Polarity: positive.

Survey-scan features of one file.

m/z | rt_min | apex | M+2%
103.960 | 16.79 | 2.2e1 | -
522.502 | 16.79 | 1.7e1 | -
614.575 | 16.79 | 1.0e1 | -
518.451 | 16.79 | 1.4e1 | -
535.492 | 16.79 | 1.0e1 | -
526.434 | 16.79 | 9.8e0 | -
694.735 | 16.79 | 9.1e0 | -
541.125 | 16.80 | 3.2e1 | -
635.647 | 16.80 | 1.3e1 | -
158.965 | 16.80 | 1.0e1 | -
505.437 | 16.80 | 7.1e0 | -
550.540 | 16.81 | 2.4e1 | -
554.559 | 16.81 | 1.5e1 | -
674.645 | 16.82 | 1.5e1 | -
129.994 | 16.82 | 1.3e1 | -
597.617 | 16.82 | 9.3e0 | -
503.444 | 16.82 | 8.1e0 | -
273.174 | 16.83 | 3.3e1 | -
497.493 | 16.83 | 9.1e0 | -
480.456 | 16.83 | 9.1e0 | -
570.464 | 16.84 | 1.1e1 | -
645.539 | 16.84 | 5.1e0 | -
773.211 | 16.84 | 5.1e0 | -
215.132 | 16.85 | 2.2e1 | -
548.512 | 16.85 | 2.0e1 | -
550.528 | 16.85 | 1.8e1 | -
644.611 | 16.85 | 1.4e1 | -
147.933 | 16.85 | 9.0e0 | -
566.576 | 16.85 | 2.6e1 | -
658.643 | 16.85 | 1.3e1 | -
142.098 | 16.85 | 5.1e0 | -
102.081 | 16.86 | 1.3e1 | -
537.533 | 16.86 | 1.1e1 | -
149.935 | 16.86 | 1.0e1 | -
158.971 | 16.86 | 9.1e0 | -
662.650 | 16.87 | 2.4e1 | -
575.422 | 16.87 | 1.9e1 | -
149.022 | 16.87 | 1.8e1 | -
626.630 | 16.87 | 8.1e0 | -
562.540 | 16.88 | 2.4e1 | -
484.476 | 16.88 | 9.1e0 | -
576.546 | 16.89 | 1.6e1 | -
606.606 | 16.90 | 2.9e1 | -
524.510 | 16.90 | 1.6e1 | -
595.598 | 16.90 | 1.1e1 | -
236.973 | 16.90 | 8.1e0 | -
112.120 | 16.90 | 5.7e0 | -
621.610 | 16.90 | 1.3e1 | -
279.165 | 16.90 | 1.1e1 | -
143.962 | 16.90 | 9.1e0 | -
393.307 | 16.91 | 2.8e1 | -
650.653 | 16.91 | 2.3e1 | -
149.027 | 16.91 | 1.9e1 | -
642.604 | 16.91 | 1.3e1 | -
589.531 | 16.91 | 1.1e1 | -
587.531 | 16.91 | 8.1e0 | -
146.987 | 16.92 | 3.6e1 | -
580.587 | 16.92 | 3.0e1 | -
592.583 | 16.92 | 2.9e1 | -
608.621 | 16.92 | 2.8e1 | -
622.625 | 16.92 | 2.6e1 | -
512.519 | 16.92 | 2.0e1 | -
226.959 | 16.92 | 1.2e1 | -
480.462 | 16.92 | 7.1e0 | -
190.909 | 16.93 | 5.1e0 | -
604.583 | 16.94 | 2.4e1 | -
636.630 | 16.94 | 2.2e1 | -
560.504 | 16.94 | 1.4e1 | -
103.958 | 16.95 | 2.2e1 | -
149.930 | 16.95 | 1.1e1 | -
538.537 | 16.96 | 2.2e1 | -
620.622 | 16.96 | 1.8e1 | -
703.235 | 16.96 | 6.1e0 | -
254.253 | 16.97 | 3.5e1 | -
208.175 | 16.97 | 1.7e1 | -
431.330 | 16.98 | 3.3e1 | -
340.784 | 16.98 | 3.3e1 | -
198.189 | 16.98 | 2.8e1 | -
173.134 | 16.98 | 2.2e1 | -
680.708 | 16.98 | 1.2e1 | -
392.314 | 16.99 | 4.2e1 | -
336.334 | 16.99 | 1.9e1 | -
109.101 | 16.99 | 9.1e0 | -
123.120 | 16.99 | 6.1e0 | -
193.163 | 17.00 | 4.2e1 | -
390.309 | 17.00 | 3.3e1 | -
601.558 | 17.00 | 7.6e0 | -
175.150 | 17.01 | 4.4e1 | -
774.590 | 17.01 | 5.1e0 | -
163.149 | 17.01 | 1.2e1 | -
553.437 | 17.02 | 8.6e0 | -
331.208 | 17.02 | 7.9e0 | -
522.502 | 17.03 | 1.7e1 | -
496.498 | 17.03 | 1.6e1 | -
581.593 | 17.03 | 1.4e1 | -
136.025 | 17.04 | 1.2e1 | -
548.520 | 17.05 | 1.8e1 | -
526.429 | 17.05 | 1.3e1 | -
571.482 | 17.05 | 1.2e1 | -
544.475 | 17.05 | 8.1e0 | -
554.565 | 17.06 | 2.3e1 | -
664.690 | 17.06 | 2.0e1 | -
658.637 | 17.06 | 2.0e1 | -
102.094 | 17.06 | 1.4e1 | -
124.085 | 17.06 | 1.3e1 | -
331.216 | 17.06 | 1.0e1 | -
149.021 | 17.06 | 8.1e0 | -
103.959 | 17.06 | 2.8e1 | -
562.542 | 17.06 | 2.8e1 | -
636.635 | 17.06 | 2.6e1 | -
688.668 | 17.06 | 2.5e1 | -
217.106 | 17.06 | 2.1e1 | -
579.575 | 17.06 | 2.0e1 | -
563.527 | 17.06 | 1.7e1 | -
553.562 | 17.06 | 1.4e1 | -
608.617 | 17.07 | 3.6e1 | -
646.628 | 17.07 | 2.4e1 | -
692.722 | 17.07 | 1.6e1 | -
610.621 | 17.08 | 3.9e1 | -
602.562 | 17.08 | 2.7e1 | -
684.654 | 17.08 | 1.1e1 | -
139.993 | 17.08 | 1.1e1 | -
149.028 | 17.08 | 1.0e1 | -
612.517 | 17.08 | 8.1e0 | -
497.502 | 17.08 | 6.1e0 | -
708.499 | 17.09 | 4.5e1 | -
637.634 | 17.09 | 1.8e1 | -
215.126 | 17.09 | 1.2e1 | -
681.505 | 17.09 | 1.0e1 | -
173.082 | 17.09 | 8.1e0 | -
634.628 | 17.10 | 3.5e1 | -
217.111 | 17.10 | 2.7e1 | -
304.973 | 17.10 | 1.3e1 | -
147.933 | 17.10 | 1.3e1 | -
525.523 | 17.10 | 1.0e1 | -
587.517 | 17.10 | 8.1e0 | -
709.534 | 17.11 | 3.4e1 | -
550.532 | 17.11 | 2.7e1 | -
391.289 | 17.11 | 2.7e1 | -
567.575 | 17.11 | 1.9e1 | -
597.617 | 17.11 | 1.4e1 | -
694.504 | 17.12 | 4.4e1 | -
182.191 | 17.12 | 3.3e1 | -
564.559 | 17.12 | 3.2e1 | -
614.541 | 17.12 | 1.9e1 | -
595.607 | 17.12 | 1.7e1 | -
537.524 | 17.12 | 1.4e1 | -
535.505 | 17.12 | 1.2e1 | -
157.086 | 17.12 | 8.1e0 | -
592.586 | 17.12 | 4.1e1 | -
413.270 | 17.12 | 3.8e1 | -
607.610 | 17.12 | 2.3e1 | -
572.519 | 17.12 | 1.8e1 | -
136.029 | 17.12 | 1.0e1 | -
573.507 | 17.12 | 8.1e0 | -
102.132 | 17.13 | 3.9e1 | -
552.557 | 17.13 | 3.9e1 | -
273.170 | 17.13 | 3.8e1 | -
578.572 | 17.13 | 3.2e1 | -
619.444 | 17.13 | 1.5e1 | -
712.658 | 17.13 | 8.1e0 | -
580.583 | 17.14 | 4.2e1 | -
568.575 | 17.14 | 3.1e1 | -
618.599 | 17.14 | 3.1e1 | -
648.640 | 17.14 | 2.8e1 | -
539.536 | 17.14 | 1.3e1 | -
149.930 | 17.14 | 1.2e1 | -
399.321 | 17.15 | 2.9e1 | -
576.558 | 17.15 | 2.7e1 | -
112.092 | 17.15 | 1.3e1 | -
608.613 | 17.16 | 3.5e1 | -
644.602 | 17.16 | 2.2e1 | -
537.517 | 17.16 | 1.7e1 | -
675.658 | 17.16 | 1.6e1 | -
484.488 | 17.16 | 1.4e1 | -
171.153 | 17.16 | 1.2e1 | -
430.917 | 17.16 | 1.0e1 | -
680.706 | 17.16 | 1.0e1 | -
183.193 | 17.16 | 6.1e0 | -
102.128 | 17.17 | 4.6e1 | -
620.611 | 17.17 | 3.8e1 | -
686.215 | 17.17 | 2.0e1 | -
570.475 | 17.17 | 1.9e1 | -
609.624 | 17.17 | 1.6e1 | -
570.591 | 17.17 | 1.0e1 | -
265.971 | 17.17 | 3.1e1 | -
124.091 | 17.17 | 1.7e1 | -
528.529 | 17.17 | 1.5e1 | -
569.596 | 17.17 | 1.1e1 | -
147.938 | 17.17 | 8.1e0 | -
636.652 | 17.18 | 3.2e1 | -
648.660 | 17.18 | 3.1e1 | -
582.597 | 17.18 | 3.1e1 | -
362.937 | 17.18 | 1.0e1 | -
182.195 | 17.19 | 3.6e1 | -
550.536 | 17.19 | 3.2e1 | -
419.323 | 17.19 | 2.8e1 | -
685.207 | 17.19 | 2.5e1 | -
746.734 | 17.19 | 9.1e0 | -
701.240 | 17.19 | 9.1e0 | -
580.591 | 17.20 | 4.2e1 | -
546.504 | 17.20 | 1.8e1 | -
486.499 | 17.20 | 7.1e0 | -
146.983 | 17.21 | 4.7e1 | -
217.107 | 17.21 | 2.9e1 | -
226.958 | 17.21 | 2.6e1 | -
565.549 | 17.21 | 2.2e1 | -
740.706 | 17.21 | 4.8e0 | -
604.581 | 17.22 | 3.9e1 | -
618.607 | 17.22 | 3.5e1 | -
564.550 | 17.22 | 3.3e1 | -
660.650 | 17.22 | 2.6e1 | -
611.613 | 17.22 | 1.5e1 | -
304.978 | 17.22 | 1.3e1 | -
541.553 | 17.22 | 8.1e0 | -
568.583 | 17.23 | 2.5e1 | -
574.537 | 17.23 | 2.4e1 | -
581.580 | 17.23 | 1.7e1 | -
498.509 | 17.23 | 1.4e1 | -
632.615 | 17.23 | 2.8e1 | -
542.562 | 17.23 | 1.3e1 | -
525.515 | 17.23 | 1.1e1 | -
182.192 | 17.24 | 3.6e1 | -
630.609 | 17.24 | 1.9e1 | -
480.458 | 17.24 | 9.1e0 | -
679.691 | 17.24 | 8.6e0 | -
608.621 | 17.25 | 4.1e1 | -
399.313 | 17.25 | 4.0e1 | -
560.516 | 17.25 | 1.9e1 | -
505.443 | 17.25 | 9.1e0 | -
541.553 | 17.25 | 8.1e0 | -
145.988 | 17.25 | 6.8e0 | -
620.618 | 17.26 | 4.7e1 | -
567.592 | 17.26 | 1.7e1 | -
112.020 | 17.26 | 9.1e0 | -
714.719 | 17.26 | 7.1e0 | -
622.639 | 17.27 | 3.5e1 | -
526.539 | 17.27 | 2.4e1 | -
173.080 | 17.27 | 1.1e1 | -
707.509 | 17.27 | 1.0e1 | -
112.089 | 17.27 | 9.1e0 | -
443.343 | 17.28 | 4.3e1 | -
602.565 | 17.28 | 2.7e1 | -
642.612 | 17.28 | 1.5e1 | -
656.618 | 17.28 | 1.5e1 | -
226.955 | 17.28 | 3.2e1 | -
662.656 | 17.28 | 2.5e1 | -
591.564 | 17.28 | 1.8e1 | -
645.634 | 17.28 | 1.1e1 | -
554.425 | 17.28 | 5.1e0 | -
616.587 | 17.29 | 2.5e1 | -
512.515 | 17.29 | 1.6e1 | -
494.465 | 17.29 | 1.5e1 | -
197.975 | 17.29 | 6.1e0 | -
611.637 | 17.30 | 2.4e1 | -
265.969 | 17.30 | 2.3e1 | -
674.667 | 17.30 | 2.1e1 | -
560.508 | 17.30 | 1.8e1 | -
535.497 | 17.31 | 1.8e1 | -
621.430 | 17.31 | 1.6e1 | -
680.729 | 17.31 | 1.4e1 | -
684.201 | 17.31 | 9.1e0 | -
223.998 | 17.31 | 9.1e0 | -
636.648 | 17.32 | 3.0e1 | -
103.958 | 17.32 | 2.6e1 | -
111.020 | 17.32 | 1.8e1 | -
102.089 | 17.32 | 1.4e1 | -
301.163 | 17.32 | 1.1e1 | -
554.563 | 17.33 | 3.3e1 | -
552.547 | 17.33 | 3.2e1 | -
487.366 | 17.33 | 2.8e1 | -
575.416 | 17.33 | 2.5e1 | -
676.666 | 17.33 | 2.2e1 | -
617.588 | 17.33 | 1.6e1 | -
628.579 | 17.33 | 1.4e1 | -
444.346 | 17.33 | 1.1e1 | -
170.099 | 17.33 | 8.1e0 | -
273.173 | 17.34 | 4.4e1 | -
625.638 | 17.34 | 1.3e1 | -
539.541 | 17.34 | 1.3e1 | -
714.699 | 17.34 | 1.2e1 | -
391.288 | 17.34 | 1.2e1 | -
631.595 | 17.34 | 1.1e1 | -
141.959 | 17.34 | 8.1e0 | -
406.333 | 17.34 | 1.5e1 | -
686.671 | 17.34 | 1.5e1 | -
250.174 | 17.34 | 1.2e1 | -
624.548 | 17.34 | 1.1e1 | -
580.582 | 17.35 | 3.8e1 | -
540.537 | 17.35 | 2.3e1 | -
609.626 | 17.35 | 2.2e1 | -
217.110 | 17.35 | 2.0e1 | -
684.634 | 17.35 | 1.3e1 | -
586.531 | 17.35 | 1.3e1 | -
476.430 | 17.35 | 7.1e0 | -
215.135 | 17.36 | 2.1e1 | -
633.633 | 17.36 | 1.4e1 | -
605.582 | 17.36 | 1.1e1 | -
612.513 | 17.36 | 1.0e1 | -
700.668 | 17.36 | 8.1e0 | -
531.389 | 17.37 | 2.1e1 | -
510.486 | 17.37 | 1.8e1 | -
567.576 | 17.37 | 1.5e1 | -
619.590 | 17.37 | 1.3e1 | -
556.581 | 17.37 | 1.2e1 | -
631.584 | 17.37 | 1.1e1 | -
478.445 | 17.37 | 7.9e0 | -
576.549 | 17.38 | 2.8e1 | -
674.676 | 17.38 | 1.8e1 | -
542.559 | 17.38 | 1.3e1 | -
112.090 | 17.38 | 1.1e1 | -
634.638 | 17.39 | 3.0e1 | -
704.708 | 17.39 | 1.9e1 | -
129.987 | 17.39 | 1.8e1 | -
646.624 | 17.39 | 2.7e1 | -
574.537 | 17.39 | 2.2e1 | -
507.471 | 17.39 | 1.4e1 | -
675.644 | 17.39 | 1.1e1 | -
527.557 | 17.39 | 7.1e0 | -
183.202 | 17.39 | 6.1e0 | -
331.212 | 17.40 | 1.3e1 | -
677.682 | 17.40 | 9.1e0 | -
620.608 | 17.41 | 4.3e1 | -
578.567 | 17.41 | 3.8e1 | -
566.569 | 17.41 | 3.7e1 | -
580.595 | 17.41 | 3.3e1 | -
638.658 | 17.41 | 2.3e1 | -
534.502 | 17.41 | 2.2e1 | -
553.585 | 17.41 | 1.6e1 | -
663.672 | 17.41 | 1.3e1 | -
506.485 | 17.41 | 9.1e0 | -
568.581 | 17.42 | 2.9e1 | -
560.520 | 17.42 | 1.8e1 | -
111.024 | 17.42 | 1.4e1 | -
466.435 | 17.42 | 1.0e1 | -
484.487 | 17.42 | 8.1e0 | -
588.544 | 17.43 | 2.3e1 | -
567.584 | 17.43 | 2.1e1 | -
623.635 | 17.43 | 2.0e1 | -
821.548 | 17.43 | 8.1e0 | -
500.531 | 17.43 | 6.1e0 | -
580.586 | 17.44 | 3.8e1 | -
652.676 | 17.44 | 1.8e1 | -
656.628 | 17.44 | 9.5e0 | -
393.298 | 17.44 | 9.1e0 | -
540.568 | 17.45 | 2.6e1 | -
602.572 | 17.45 | 2.3e1 | -
584.620 | 17.45 | 1.4e1 | -
521.489 | 17.45 | 1.0e1 | -
136.030 | 17.45 | 8.4e0 | -
606.603 | 17.45 | 3.7e1 | -
604.590 | 17.45 | 3.2e1 | -
215.127 | 17.45 | 1.7e1 | -
102.093 | 17.45 | 1.4e1 | -
111.019 | 17.45 | 1.3e1 | -
226.959 | 17.46 | 3.3e1 | -
648.642 | 17.46 | 3.2e1 | -
596.617 | 17.46 | 3.0e1 | -
646.638 | 17.46 | 3.0e1 | -
520.498 | 17.46 | 1.9e1 | -
510.508 | 17.46 | 1.7e1 | -
124.090 | 17.46 | 1.1e1 | -
699.580 | 17.46 | 7.1e0 | -
564.542 | 17.47 | 3.0e1 | -
577.565 | 17.47 | 1.5e1 | -
261.133 | 17.47 | 7.1e0 | -
568.583 | 17.48 | 2.6e1 | -
616.582 | 17.48 | 2.5e1 | -
662.654 | 17.49 | 3.1e1 | -
634.623 | 17.49 | 3.0e1 | -
443.338 | 17.49 | 2.0e1 | -
644.624 | 17.49 | 1.9e1 | -
512.520 | 17.49 | 1.3e1 | -
525.521 | 17.49 | 1.3e1 | -
544.480 | 17.49 | 1.1e1 | -
457.349 | 17.49 | 1.0e1 | -
147.935 | 17.49 | 1.0e1 | -
582.606 | 17.50 | 3.4e1 | -
586.533 | 17.50 | 1.6e1 | -
539.539 | 17.50 | 1.4e1 | -
680.691 | 17.50 | 1.1e1 | -
751.507 | 17.50 | 9.3e0 | -
621.621 | 17.50 | 2.1e1 | -
530.482 | 17.50 | 8.1e0 | -
273.174 | 17.51 | 4.1e1 | -
636.660 | 17.51 | 3.2e1 | -
590.567 | 17.51 | 3.0e1 | -
674.661 | 17.51 | 1.7e1 | -
670.617 | 17.51 | 1.3e1 | -
550.538 | 17.52 | 2.9e1 | -
658.609 | 17.52 | 2.2e1 | -
678.693 | 17.52 | 1.6e1 | -
572.530 | 17.52 | 1.6e1 | -
690.693 | 17.52 | 1.5e1 | -
589.549 | 17.52 | 1.3e1 | -
625.560 | 17.52 | 8.1e0 | -
112.017 | 17.52 | 7.0e0 | -
592.592 | 17.53 | 4.1e1 | -
610.628 | 17.53 | 3.3e1 | -
692.726 | 17.53 | 1.7e1 | -
